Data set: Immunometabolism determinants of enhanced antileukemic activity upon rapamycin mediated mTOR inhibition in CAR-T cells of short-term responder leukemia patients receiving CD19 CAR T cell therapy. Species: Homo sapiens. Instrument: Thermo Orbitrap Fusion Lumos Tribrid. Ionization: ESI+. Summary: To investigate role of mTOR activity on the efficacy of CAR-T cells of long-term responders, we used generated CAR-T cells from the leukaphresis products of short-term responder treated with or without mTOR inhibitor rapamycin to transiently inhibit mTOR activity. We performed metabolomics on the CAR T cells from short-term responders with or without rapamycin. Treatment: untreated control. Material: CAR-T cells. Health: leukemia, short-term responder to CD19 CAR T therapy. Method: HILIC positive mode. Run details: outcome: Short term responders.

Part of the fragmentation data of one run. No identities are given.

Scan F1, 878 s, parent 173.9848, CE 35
MAJOR: 124.4514 / 121.4179 / 104.1732 / 94.8859 / 89.6620 / 54.2698 / 53.4388 / 51.2096 / 50.7253 / 49.3281.

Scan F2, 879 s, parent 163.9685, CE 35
MAJOR: 140.9908 / 121.0680 / 100.0240 / 64.9271 / 40.9872 / 40.0311.

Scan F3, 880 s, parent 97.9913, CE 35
MAJOR: 83.9478 / 70.0650 / 56.9646 / 56.0493 / 42.0337.

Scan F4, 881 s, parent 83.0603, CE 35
MAJOR: 42.0337. MINOR: 83.0601.

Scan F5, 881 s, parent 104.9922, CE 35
MAJOR: 95.0490 / 83.0959 / 77.0384 / 64.0156 / 54.0787.

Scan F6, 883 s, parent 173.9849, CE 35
MAJOR: 171.3464 / 140.7303 / 81.4950 / 72.9369 / 65.3414 / 62.1466 / 58.4613 / 53.7127 / 50.7255 / 44.2871.

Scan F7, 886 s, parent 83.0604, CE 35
MAJOR: 42.0337. MINOR: 83.0602.

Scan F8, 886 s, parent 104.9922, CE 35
MAJOR: 95.0488 / 73.0219 / 64.0157 / 40.0074.

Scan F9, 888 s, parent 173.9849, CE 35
MAJOR: 152.8130 / 148.0275 / 111.7903 / 93.1478 / 83.8499 / 77.3822 / 60.7359 / 50.7255 / 49.6971 / 41.2866.

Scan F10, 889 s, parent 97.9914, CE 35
MAJOR: 95.0473 / 66.0574 / 61.0063 / 56.0493 / 52.0449 / 42.0337 / 40.0157.

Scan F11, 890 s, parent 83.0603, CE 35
MAJOR: 42.0337.

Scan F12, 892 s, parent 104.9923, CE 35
MAJOR: 95.0488 / 89.8679 / 64.0156 / 50.9069 / 40.0305. MINOR: 40.0559.

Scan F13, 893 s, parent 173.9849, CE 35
MAJOR: 82.0010 / 71.0654 / 49.0521 / 41.9249.

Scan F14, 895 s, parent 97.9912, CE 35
MAJOR: 59.0804 / 56.9646 / 56.0493 / 44.0578 / 42.0337.

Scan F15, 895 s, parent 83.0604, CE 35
MAJOR: 42.0337.

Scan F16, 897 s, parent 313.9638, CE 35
MAJOR: 254.3929 / 147.8229 / 116.9858 / 98.9751 / 96.7812 / 92.3993 / 76.8549 / 54.2124 / 52.5746 / 50.7257.

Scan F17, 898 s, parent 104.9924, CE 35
MAJOR: 95.0490 / 85.9353 / 85.4743 / 71.1886 / 68.8739 / 64.0156 / 63.5165 / 54.1412 / 50.7252 / 45.5324.

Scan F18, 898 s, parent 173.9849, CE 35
MAJOR: 129.5839 / 79.7702 / 70.8103 / 70.5772 / 67.1484 / 64.6874 / 54.1783 / 52.0004 / 50.7249 / 44.9487.

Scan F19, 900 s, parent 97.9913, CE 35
MAJOR: 56.9647 / 56.0493 / 54.0337 / 47.9558 / 44.9689 / 42.0337.

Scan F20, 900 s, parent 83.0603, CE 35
MAJOR: 42.0337.

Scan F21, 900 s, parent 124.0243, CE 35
MAJOR: 42.0337. MINOR: 107.0601 / 83.0602 / 66.0336.

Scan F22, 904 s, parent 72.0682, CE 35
MAJOR: 57.0572 / 55.0541 / 43.0415 / 42.0337. MINOR: 69.5206 / 67.1196 / 56.0493 / 53.0385 / 47.3070 / 44.0494.

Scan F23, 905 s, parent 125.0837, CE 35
MAJOR: 43.0371 / 42.0337. MINOR: 83.0602 / 56.0493 / 51.9830 / 43.0307.

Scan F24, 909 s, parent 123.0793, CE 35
MAJOR: 42.0337. MINOR: 123.0794 / 112.1453 / 82.0525 / 41.0259.

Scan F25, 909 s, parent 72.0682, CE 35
MAJOR: 57.0571 / 55.0541 / 43.0415 / 42.0337. MINOR: 56.0493 / 54.0337 / 53.0384 / 50.7253 / 44.0494 / 43.0178.

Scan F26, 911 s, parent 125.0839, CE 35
MAJOR: 43.0371 / 42.0337. MINOR: 125.0837 / 95.0601 / 83.0603 / 81.9773 / 43.9887 / 43.0308.

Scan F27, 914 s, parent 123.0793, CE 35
MAJOR: 42.0337. MINOR: 123.0789 / 96.1181 / 82.0523 / 41.0259.

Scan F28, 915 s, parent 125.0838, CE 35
MAJOR: 43.0371 / 42.0337. MINOR: 108.0811 / 85.9199 / 83.0603 / 80.0125 / 49.9261 / 43.0308.

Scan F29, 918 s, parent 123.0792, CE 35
MAJOR: 42.0337. MINOR: 123.0789 / 82.0523 / 81.0697 / 54.0337 / 41.0259.

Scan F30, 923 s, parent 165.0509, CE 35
MAJOR: 162.7425 / 162.7348 / 149.6329 / 149.6203 / 149.6121 / 149.5984 / 143.3280 / 101.0431 / 80.6323 / 74.0704.

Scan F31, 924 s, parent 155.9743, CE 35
MAJOR: 147.8004 / 124.5375 / 123.3723 / 113.1528 / 109.7564 / 92.2661 / 67.7890 / 58.2970 / 52.4832 / 50.7255.

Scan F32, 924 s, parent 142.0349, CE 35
MAJOR: 135.1877 / 119.1548 / 66.9023 / 59.5169 / 50.2137 / 48.8730 / 48.8185 / 48.3330 / 47.2895 / 46.3783.

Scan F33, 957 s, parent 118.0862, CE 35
MAJOR: 106.0749 / 91.2133 / 51.7066 / 50.7255 / 48.9028 / 41.8882 / 40.7516.

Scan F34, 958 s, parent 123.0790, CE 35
MAJOR: 99.8858 / 86.6901 / 82.0380 / 78.5283 / 75.3379 / 71.4963 / 63.7990 / 55.7522 / 55.0304 / 47.7218.
